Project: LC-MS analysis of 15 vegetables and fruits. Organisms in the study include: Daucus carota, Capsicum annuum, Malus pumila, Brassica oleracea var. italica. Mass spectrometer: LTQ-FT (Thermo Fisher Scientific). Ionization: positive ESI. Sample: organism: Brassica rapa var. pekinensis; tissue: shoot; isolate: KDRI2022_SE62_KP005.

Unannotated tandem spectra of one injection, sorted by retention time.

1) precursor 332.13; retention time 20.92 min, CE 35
Dominant [>50%]	315.12
Minor [4-15%]	170.03 153.08 171.01
Trace [<4%]	151.97

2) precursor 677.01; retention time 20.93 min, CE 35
Dominant [>50%]	496.17 578.00 579.13 548.08
Major [15-50%]	659.20 394.06 260.99 361.35 324.89 466.68 247.12 375.15 635.83 494.94 530.42

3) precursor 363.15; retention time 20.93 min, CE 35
Dominant [>50%]	182.00
Minor [4-15%]	164.94 345.02 223.08
Trace [<4%]	201.03 299.27 233.76 351.08 216.14 135.96 272.93 182.98

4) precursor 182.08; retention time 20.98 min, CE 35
Dominant [>50%]	164.92
Major [15-50%]	135.93

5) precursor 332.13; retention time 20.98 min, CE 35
Dominant [>50%]	315.14
Minor [4-15%]	170.97 314.27
Trace [<4%]	153.04 151.91 170.04

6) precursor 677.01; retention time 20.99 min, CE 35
Dominant [>50%]	612.97 641.09 579.00 659.31 355.02
Major [15-50%]	462.51 432.91 495.80 450.94
Minor [4-15%]	515.08 514.08

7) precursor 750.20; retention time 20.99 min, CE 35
Dominant [>50%]	569.13 620.83 615.86 629.33
Major [15-50%]	557.16 346.95

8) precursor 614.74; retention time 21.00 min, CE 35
Dominant [>50%]	484.79 596.50
Major [15-50%]	551.15 433.22 568.82 434.12 440.07 423.33 455.13 357.02 501.20
Minor [4-15%]	200.50 486.07 345.23 572.86 452.08

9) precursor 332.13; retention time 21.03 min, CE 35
Dominant [>50%]	315.13
Minor [4-15%]	170.97 169.96 314.26 152.99
Trace [<4%]	152.01

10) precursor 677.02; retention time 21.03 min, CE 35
Dominant [>50%]	579.10 384.20 473.84 659.17
Major [15-50%]	291.74 624.60 496.24 544.42 587.32 196.84 661.01

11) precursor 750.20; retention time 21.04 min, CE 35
Dominant [>50%]	616.28 618.08
Major [15-50%]	633.04 541.85 557.94 569.05 502.78

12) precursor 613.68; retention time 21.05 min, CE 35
Dominant [>50%]	550.38 445.22 579.19 496.05 482.72 559.04 484.97 515.58 355.18
Major [15-50%]	508.93 307.43 387.86 308.17 359.37 401.01 486.23 237.15

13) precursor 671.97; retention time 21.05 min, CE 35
Dominant [>50%]	451.05 540.03
Major [15-50%]	464.93 481.13 542.93 521.17
Minor [4-15%]	542.25 340.15

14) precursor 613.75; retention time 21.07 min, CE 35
Dominant [>50%]	484.94 432.21 438.70 358.89 596.17
Major [15-50%]	385.42 493.97 433.19 411.26 354.96 485.94 584.99 467.42 550.09 335.50 461.06

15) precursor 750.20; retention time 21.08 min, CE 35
Dominant [>50%]	569.00 478.82 652.14
Major [15-50%]	482.30 647.34 568.10

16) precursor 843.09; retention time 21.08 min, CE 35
Dominant [>50%]	726.86 571.86
Major [15-50%]	564.03

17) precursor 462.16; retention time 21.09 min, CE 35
Dominant [>50%]	182.06
Major [15-50%]	164.94
Minor [4-15%]	206.95 445.08 193.04
Trace [<4%]	449.95 332.92 308.70 443.93 356.01 415.83 261.96

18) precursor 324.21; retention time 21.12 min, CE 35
Dominant [>50%]	268.10
Trace [<4%]	161.98 212.08

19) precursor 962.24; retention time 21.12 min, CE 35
Dominant [>50%]	772.64

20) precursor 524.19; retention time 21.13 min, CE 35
Dominant [>50%]	182.03
Minor [4-15%]	392.27 164.93 506.98 506.14 364.26 376.93 146.91
Trace [<4%]	289.23 315.49 331.99 434.19 361.86 183.02 335.34

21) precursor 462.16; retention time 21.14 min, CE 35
Dominant [>50%]	181.99
Minor [4-15%]	164.92 332.72 416.09 136.03
Trace [<4%]	146.85 192.95 282.14 382.20 207.37 245.17 443.30

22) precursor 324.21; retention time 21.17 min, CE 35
Dominant [>50%]	268.12
Trace [<4%]	161.91 211.98

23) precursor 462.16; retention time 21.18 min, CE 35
Dominant [>50%]	181.93
Minor [4-15%]	444.12 135.94 165.06
Trace [<4%]	332.71 207.10 330.92 444.78 216.01 338.90 192.81 208.93 302.05 142.98 262.97 210.75 287.29

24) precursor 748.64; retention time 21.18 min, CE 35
Dominant [>50%]	586.18
Major [15-50%]	473.95 619.40 630.08 628.06
Minor [4-15%]	566.56 616.73 505.03

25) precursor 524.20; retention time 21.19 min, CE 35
Dominant [>50%]	182.07
Major [15-50%]	165.05
Minor [4-15%]	392.24 306.56 353.27
Trace [<4%]	456.51 162.71 431.92 462.06 232.26 477.95 391.54

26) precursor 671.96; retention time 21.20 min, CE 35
Dominant [>50%]	481.25
Major [15-50%]	490.06 539.62 490.96 653.56 522.96 571.98 573.99 543.70 491.90 482.32 628.68 518.78

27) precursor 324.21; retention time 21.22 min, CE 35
Dominant [>50%]	268.11
Trace [<4%]	212.08 161.98

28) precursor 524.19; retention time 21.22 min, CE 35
Dominant [>50%]	181.92
Major [15-50%]	164.95
Minor [4-15%]	506.48 511.73 493.32 480.31
Trace [<4%]	427.01 459.20 343.00 391.94 416.31 426.19

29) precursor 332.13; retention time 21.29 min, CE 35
Dominant [>50%]	314.09
Minor [4-15%]	169.98 152.04
Trace [<4%]	135.90 108.01

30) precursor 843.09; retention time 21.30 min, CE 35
Dominant [>50%]	767.06 618.30 649.49
Major [15-50%]	754.66
